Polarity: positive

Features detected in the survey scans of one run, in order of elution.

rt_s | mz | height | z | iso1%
862 | 659.516 | 1.8e1 | - | -
862 | 704.536 | 9.1e0 | - | -
862 | 128.026 | 6.1e0 | - | -
862 | 246.873 | 5.1e0 | - | -
863 | 241.882 | 1.2e1 | - | -
865 | 149.021 | 9.2e0 | - | -
865 | 108.513 | 9.1e0 | - | -
865 | 184.919 | 4.1e0 | - | -
865 | 263.901 | 3.0e0 | - | -
866 | 128.032 | 8.1e0 | - | -
866 | 355.072 | 7.1e0 | - | -
867 | 368.195 | 5.7e0 | - | -
868 | 639.288 | 1.3e1 | - | -
868 | 250.867 | 1.0e1 | - | -
868 | 686.538 | 6.1e0 | - | -
869 | 927.241 | 7.1e0 | - | -
869 | 394.357 | 5.1e0 | - | -
871 | 186.984 | 1.7e1 | - | -
871 | 174.961 | 6.1e0 | - | -
872 | 615.492 | 1.4e1 | - | -
872 | 391.277 | 1.4e1 | - | -
873 | 740.527 | 1.4e1 | - | -
873 | 147.948 | 1.2e1 | - | -
874 | 244.887 | 9.1e0 | - | -
874 | 282.215 | 6.1e0 | - | -
875 | 527.442 | 9.1e0 | - | -
875 | 100.961 | 7.1e0 | - | -
875 | 103.956 | 4.1e0 | - | -
876 | 102.127 | 1.0e1 | - | -
877 | 102.092 | 1.0e1 | - | -
877 | 927.238 | 9.1e0 | - | -
877 | 298.090 | 5.1e0 | - | -
878 | 528.415 | 8.1e0 | - | -
878 | 177.055 | 5.1e0 | - | -
879 | 283.264 | 1.0e1 | - | -
879 | 185.925 | 7.1e0 | - | -
879 | 760.578 | 7.1e0 | - | -
881 | 443.326 | 7.1e0 | - | -
882 | 408.364 | 1.2e1 | - | -
882 | 297.081 | 1.0e1 | - | -
